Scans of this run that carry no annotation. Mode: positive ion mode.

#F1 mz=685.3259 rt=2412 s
+++ [> 33 %]	429.096; 430.143
++ [8–33 %]	341.105; 342.001; 355.123; 627.553; 667.623; 668.467
+ [≤ 8 %]	266.949; 270.869; 326.235; 356.094; 387.438; 423.333; 437.507; 455.436; 485.461; 523.373; 565.746; 570.566; 586.748; 587.560; 591.944; 611.457; 625.462; 653.805; 658.556; 676.165

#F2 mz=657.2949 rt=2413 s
+++ [> 33 %]	273.983; 292.107; 597.443; 622.281; 640.308
++ [8–33 %]	247.023; 264.285; 294.011; 340.986; 366.270; 371.401; 380.112; 391.284; 408.481; 452.376; 471.364; 555.246; 561.702; 569.581; 572.166; 583.151; 599.470; 615.149; 623.092; 629.197; 639.263
+ [≤ 8 %]	186.088; 598.392

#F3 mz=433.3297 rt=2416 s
+++ [> 33 %]	127.048; 141.009; 275.042; 289.086; 293.070; 320.912; 322.871
++ [8–33 %]	85.114; 99.075; 210.988; 307.084; 416.350
+ [≤ 8 %]	148.981; 166.972; 207.802; 208.902; 261.049; 318.920; 321.877; 350.294; 415.385

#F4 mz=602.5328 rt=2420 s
+++ [> 33 %]	539.461; 557.451
++ [8–33 %]	602.535
+ [≤ 8 %]	352.403; 414.303; 447.226; 467.467; 516.849; 540.097; 558.534; 584.498; 585.410

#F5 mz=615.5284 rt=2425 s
+++ [> 33 %]	357.030; 359.024; 359.995; 483.185; 517.325; 530.188; 532.733; 537.622; 552.428; 559.824; 597.541
++ [8–33 %]	199.161; 265.146; 387.147; 406.206; 445.853; 448.459; 469.444; 470.355; 528.186; 538.683; 541.401; 543.519; 557.452; 569.255; 571.440; 579.212; 583.602

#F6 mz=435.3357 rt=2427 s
+++ [> 33 %]	98.984
++ [8–33 %]	154.122; 171.149; 210.949
+ [≤ 8 %]	100.988; 208.952; 212.947

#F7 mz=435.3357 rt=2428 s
+++ [> 33 %]	322.873
++ [8–33 %]	141.098; 210.909; 276.143; 277.172; 291.094; 294.152; 320.965; 323.908; 324.849; 417.367; 418.280
+ [≤ 8 %]	86.098; 99.104; 127.167; 128.114; 142.187; 171.134; 208.983; 212.904; 289.116; 290.205; 295.147; 308.180; 309.197; 322.038; 351.038; 379.199

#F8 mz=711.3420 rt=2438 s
+++ [> 33 %]	694.226
++ [8–33 %]	612.685; 613.594; 626.361
+ [≤ 8 %]	227.201; 269.267; 319.273; 337.366; 377.153; 406.308; 409.459; 441.331; 472.135; 486.919; 513.622; 531.748; 532.709; 570.643; 575.554; 591.917; 605.417; 629.233; 637.206; 651.775; 653.433; 666.338; 692.521; 702.974

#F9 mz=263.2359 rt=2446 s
+++ [> 33 %]	245.197
++ [8–33 %]	123.113; 137.061; 163.205; 165.160; 179.193
+ [≤ 8 %]	95.124; 109.148; 121.068; 133.113; 135.104; 147.135; 151.028; 161.089; 177.220; 189.122; 205.100; 246.302

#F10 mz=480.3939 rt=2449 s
+++ [> 33 %]	480.401
++ [8–33 %]	174.148
+ [≤ 8 %]	95.086; 104.972; 128.953; 150.027; 151.920; 155.011; 178.206; 196.131; 208.966; 216.858; 233.128; 309.719; 368.754

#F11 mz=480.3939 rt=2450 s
+++ [> 33 %]	435.342
++ [8–33 %]	434.363
+ [≤ 8 %]	462.229; 463.301

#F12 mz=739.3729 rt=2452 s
+++ [> 33 %]	375.197; 597.605; 598.522; 641.526; 694.512; 721.718
++ [8–33 %]	201.122; 376.173; 391.439; 548.336; 556.502; 614.463; 615.807; 618.779; 621.184; 639.335; 640.653; 654.123; 657.616; 675.948; 677.096; 678.615; 681.926; 693.502; 695.291; 717.323; 720.719
+ [≤ 8 %]	467.528

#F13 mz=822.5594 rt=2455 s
+++ [> 33 %]	586.311; 604.300
++ [8–33 %]	368.083; 382.106; 386.130; 766.422; 804.508
+ [≤ 8 %]	270.194; 325.050; 548.340; 587.298; 588.401; 765.492

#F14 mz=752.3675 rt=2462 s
+++ [> 33 %]	184.073
++ [8–33 %]	473.370
+ [≤ 8 %]	125.000; 171.190; 185.076; 399.110; 429.160; 462.974; 611.507; 631.565; 749.028

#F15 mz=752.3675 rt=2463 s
+++ [> 33 %]	184.060; 473.371; 610.495; 653.589; 654.820; 667.309; 733.715
++ [8–33 %]	254.886; 294.347; 411.861; 448.214; 457.849; 471.351; 472.279; 491.449; 505.356; 549.519; 566.281; 567.443; 593.885; 611.531; 658.522; 688.657; 691.602; 708.476; 709.888; 734.569; 743.002

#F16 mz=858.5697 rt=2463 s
+++ [> 33 %]	207.997; 673.515
++ [8–33 %]	120.966; 651.529
+ [≤ 8 %]	184.072; 350.988; 385.288; 439.388; 509.206; 570.876; 614.365; 653.727; 771.498; 811.839

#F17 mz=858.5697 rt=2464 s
+++ [> 33 %]	673.568; 771.539
++ [8–33 %]	651.566; 760.547
+ [≤ 8 %]	207.887; 691.564; 840.508

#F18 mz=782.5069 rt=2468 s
+++ [> 33 %]	219.174; 260.164
++ [8–33 %]	184.073; 303.169; 346.175
+ [≤ 8 %]	203.142

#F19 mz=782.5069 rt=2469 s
+++ [> 33 %]	346.134; 564.337
++ [8–33 %]	260.143
+ [≤ 8 %]	219.187; 244.152; 303.109; 641.490; 723.577

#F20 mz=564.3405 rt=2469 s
+++ [> 33 %]	219.174; 260.164
++ [8–33 %]	346.175

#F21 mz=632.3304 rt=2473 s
+++ [> 33 %]	163.138; 425.312; 520.274; 546.965; 576.423; 614.480
++ [8–33 %]	145.117; 157.020; 207.983; 229.081; 285.132; 292.030; 339.228; 341.380; 373.160; 377.166; 426.440; 497.668; 503.521; 533.266; 572.545; 598.191; 602.306
+ [≤ 8 %]	136.879; 348.249; 362.167; 447.262; 573.854

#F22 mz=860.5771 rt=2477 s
+++ [> 33 %]	675.687; 773.460
++ [8–33 %]	404.262; 511.163; 567.327; 653.554; 674.681; 762.630; 801.607; 816.512; 817.581; 842.597; 843.424
+ [≤ 8 %]	207.916; 509.345; 510.181; 530.433; 597.363; 604.282; 673.626; 693.599; 719.497; 724.633; 774.085; 776.015; 787.617; 795.544; 800.603

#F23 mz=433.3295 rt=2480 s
+++ [> 33 %]	127.029; 141.155; 275.026; 289.042
++ [8–33 %]	85.106; 99.139; 293.096; 307.224; 320.915; 322.848
+ [≤ 8 %]	148.972; 209.058; 210.913; 416.096

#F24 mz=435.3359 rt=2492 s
+++ [> 33 %]	98.984
++ [8–33 %]	154.122; 171.149
+ [≤ 8 %]	100.988; 149.023; 210.949

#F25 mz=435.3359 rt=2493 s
+++ [> 33 %]	320.888; 322.922; 324.912
++ [8–33 %]	171.136; 210.879; 276.155; 277.273; 290.326; 291.232; 324.059; 417.443; 418.449; 435.332
+ [≤ 8 %]	99.062; 127.151; 128.166; 141.082; 142.176; 213.026; 289.155; 295.174; 308.249; 309.307; 322.049; 350.990; 390.313; 399.308

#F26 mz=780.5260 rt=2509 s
+++ [> 33 %]	639.694; 719.918
++ [8–33 %]	309.272; 566.945; 621.936; 632.952; 640.745; 674.731; 718.766; 720.825; 721.637; 723.333; 725.651; 737.604; 762.539
+ [≤ 8 %]	237.014; 313.200; 422.193; 465.447; 526.231; 626.597; 672.426; 695.595; 730.526; 736.559; 744.695; 763.262; 777.855

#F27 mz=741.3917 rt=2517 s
+++ [> 33 %]	678.395; 681.475
++ [8–33 %]	379.937; 485.250; 599.659; 600.714; 643.531; 677.184; 682.833; 697.590; 698.490; 722.596; 723.527; 724.490
+ [≤ 8 %]	367.083; 369.168; 437.227; 459.193; 504.088; 549.785; 642.713; 653.678; 656.303; 659.371; 679.348; 695.497; 718.681; 719.382

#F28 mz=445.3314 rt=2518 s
+++ [> 33 %]	307.183; 428.354
++ [8–33 %]	139.075; 206.142; 287.105; 289.222; 337.398; 362.283; 427.257; 429.164; 437.001
+ [≤ 8 %]	158.988; 170.122; 195.028; 219.128; 277.271; 305.194; 314.371; 331.335; 332.248; 339.157; 352.193; 363.315; 368.321; 387.059; 391.425; 399.322; 400.395

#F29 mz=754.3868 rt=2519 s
+++ [> 33 %]	655.565; 656.572; 736.604
++ [8–33 %]	184.115; 361.395; 380.412; 467.452; 472.657; 473.492; 494.315; 509.520; 533.487; 633.570; 666.969; 669.020; 693.986; 694.707; 695.376; 696.000; 709.896; 735.989
+ [≤ 8 %]	400.998; 458.200; 516.172; 599.558; 643.532; 701.946; 737.384

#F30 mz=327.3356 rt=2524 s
+++ [> 33 %]	250.982
++ [8–33 %]	175.002; 281.255; 309.266
+ [≤ 8 %]	133.115; 137.169; 197.186; 211.125; 242.051; 253.157; 267.135; 282.183; 285.207

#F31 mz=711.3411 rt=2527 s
+++ [> 33 %]	694.341
++ [8–33 %]	612.606; 693.602
+ [≤ 8 %]	375.311; 451.203; 530.833; 585.191; 587.720; 609.543; 613.486; 626.568; 647.967; 652.417; 665.514; 666.802; 692.623

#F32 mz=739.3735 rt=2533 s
+++ [> 33 %]	375.342; 640.888; 680.675; 694.315; 721.570
++ [8–33 %]	319.379; 376.297; 378.379; 456.085; 471.548; 489.709; 597.647; 598.507; 601.445; 619.719; 625.733; 657.139; 661.954; 663.227; 678.786; 681.695; 693.589; 695.796; 698.910; 703.718; 705.501; 708.568; 720.634

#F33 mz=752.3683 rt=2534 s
+++ [> 33 %]	611.598; 653.597; 654.607
++ [8–33 %]	184.020; 361.237; 364.202; 392.129; 468.352; 478.360; 479.287; 492.509; 496.350; 497.362; 607.436; 610.581; 619.470; 632.404; 666.429; 667.271; 688.685; 691.422; 692.637; 693.554; 694.983; 733.711; 734.622; 735.549; 743.266

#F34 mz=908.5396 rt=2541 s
+++ [> 33 %]	724.561
++ [8–33 %]	649.554; 723.707; 824.586
+ [≤ 8 %]	282.996; 667.557; 729.394; 780.919; 811.486; 821.774; 823.785; 891.649

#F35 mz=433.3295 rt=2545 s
+++ [> 33 %]	127.034; 141.154; 275.093; 289.102; 320.909; 322.906
++ [8–33 %]	85.108; 148.981; 293.235; 307.184; 318.920
+ [≤ 8 %]	99.047; 128.009; 208.887; 211.001; 415.397; 416.289

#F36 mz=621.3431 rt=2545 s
+++ [> 33 %]	621.348
++ [8–33 %]	225.067; 229.098; 239.082; 415.179
+ [≤ 8 %]	149.036; 161.096; 173.036; 215.142; 223.051; 227.200; 271.205; 279.114; 281.129; 285.161; 293.069; 295.145; 335.175; 337.192; 351.207; 433.153; 453.122; 509.185; 565.288

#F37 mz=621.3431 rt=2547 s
+++ [> 33 %]	415.160; 621.338
++ [8–33 %]	225.016; 565.254
+ [≤ 8 %]	160.978; 172.970; 215.099; 228.996; 239.028; 271.207; 281.128; 285.161; 295.169; 335.261; 337.166; 351.232; 509.174

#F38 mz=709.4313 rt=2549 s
+++ [> 33 %]	262.286; 624.133; 690.496; 691.524
++ [8–33 %]	184.008; 233.129; 320.376; 325.042; 365.404; 390.272; 405.849; 441.284; 452.856; 493.283; 494.569; 529.503; 531.462; 584.702; 589.559; 611.722; 621.392; 632.780; 649.351; 650.368; 664.904; 668.501; 672.607; 700.536

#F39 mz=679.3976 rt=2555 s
+++ [> 33 %]	621.322; 661.431; 662.484
++ [8–33 %]	269.191; 322.305; 340.997; 353.271; 423.418; 457.212; 481.325; 485.341; 494.397; 496.197; 521.333; 524.137; 569.059; 573.426; 593.982; 603.902; 608.509; 615.975; 623.391
+ [≤ 8 %]	309.208; 458.502; 491.307; 510.053; 571.179; 616.974

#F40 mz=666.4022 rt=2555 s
+++ [> 33 %]	509.184; 621.308
++ [8–33 %]	227.200; 279.113; 335.176; 453.121; 565.246
+ [≤ 8 %]	128.953; 215.142; 223.051; 271.206; 281.283; 433.152

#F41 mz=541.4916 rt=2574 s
+++ [> 33 %]	478.378; 496.465; 523.390; 524.361
++ [8–33 %]	201.133; 202.099; 327.215; 344.679; 367.202; 369.168; 407.170; 421.468; 456.220; 465.335; 468.427; 481.072; 482.098; 483.360; 485.220; 495.213; 497.672; 508.190; 509.395; 525.187
+ [≤ 8 %]	141.103; 255.300; 438.340; 511.302

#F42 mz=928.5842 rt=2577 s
+++ [> 33 %]	286.989
++ [8–33 %]	287.993; 623.501
+ [≤ 8 %]	268.979; 305.000

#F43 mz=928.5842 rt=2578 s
+++ [> 33 %]	286.922; 623.533
++ [8–33 %]	287.922; 664.526
+ [≤ 8 %]	599.297; 663.589; 671.290; 672.280; 841.599; 883.546; 910.517

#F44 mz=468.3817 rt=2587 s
+++ [> 33 %]	309.115; 329.102; 365.221; 367.158
++ [8–33 %]	311.240; 423.322
+ [≤ 8 %]	171.009; 408.207; 450.525; 451.360; 452.363

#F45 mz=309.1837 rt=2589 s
+++ [> 33 %]	291.198
++ [8–33 %]	117.134; 154.894; 177.207; 177.965; 209.145; 237.129; 263.271; 273.000; 281.317; 292.099
+ [≤ 8 %]	98.990; 207.170; 210.179; 249.236; 277.281; 294.043; 295.118

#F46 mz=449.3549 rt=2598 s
+++ [> 33 %]	141.089; 142.137; 290.101; 291.186; 308.136; 309.190; 431.348
++ [8–33 %]	86.117; 143.139; 149.006; 289.227; 307.252; 337.102; 349.370; 389.227; 404.306; 413.450; 432.344; 433.096
+ [≤ 8 %]	168.139; 195.119; 295.289; 322.302; 359.351; 361.411; 391.329; 393.299; 403.292

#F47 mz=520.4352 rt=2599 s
+++ [> 33 %]	475.357; 502.385; 503.327
++ [8–33 %]	313.305; 390.245; 457.277; 460.286; 474.552
+ [≤ 8 %]	123.165; 199.091; 235.243; 238.145; 280.965; 282.198; 342.330; 378.421; 379.406; 408.248; 418.262; 421.220; 434.406; 435.870; 439.389; 440.660; 447.340; 485.595; 492.404; 499.376

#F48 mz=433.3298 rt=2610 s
+++ [> 33 %]	98.984
++ [8–33 %]	149.023; 208.069; 208.952; 210.950; 350.241; 416.288
+ [≤ 8 %]	170.097; 212.947; 320.917; 322.915

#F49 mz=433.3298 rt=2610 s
+++ [> 33 %]	320.871; 322.883
++ [8–33 %]	141.078; 148.968; 210.919; 275.064; 289.214; 318.940; 350.291; 416.235
+ [≤ 8 %]	99.074; 127.067; 170.076; 208.061; 209.001; 292.687; 307.087; 321.934; 415.357; 417.132

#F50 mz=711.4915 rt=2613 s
+++ [> 33 %]	262.252; 263.256
++ [8–33 %]	119.085; 251.256; 264.258; 281.266
+ [≤ 8 %]	155.010; 170.921; 250.251; 265.272; 280.262; 282.267; 477.744; 516.555; 530.519; 532.538; 548.527

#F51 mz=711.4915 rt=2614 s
+++ [> 33 %]	262.223; 263.274; 529.517; 530.630; 548.640
++ [8–33 %]	264.276; 265.300; 407.040; 528.530; 532.561; 547.634; 613.408
+ [≤ 8 %]	281.281; 297.201; 311.339; 325.300; 430.021; 437.953; 463.410; 525.498; 531.637; 533.607; 549.631; 594.818; 622.420; 666.897; 681.547; 693.714

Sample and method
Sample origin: Mus musculus
Instrument: LTQ Orbitrap Velos
Treatment: wild-type West Nile virus
Method: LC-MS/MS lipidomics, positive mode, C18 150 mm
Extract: MPLEx chloroform/methanol, lipid phase
Time: 4 days
Material: brain cortex
Strain: C57BL/6J
Study: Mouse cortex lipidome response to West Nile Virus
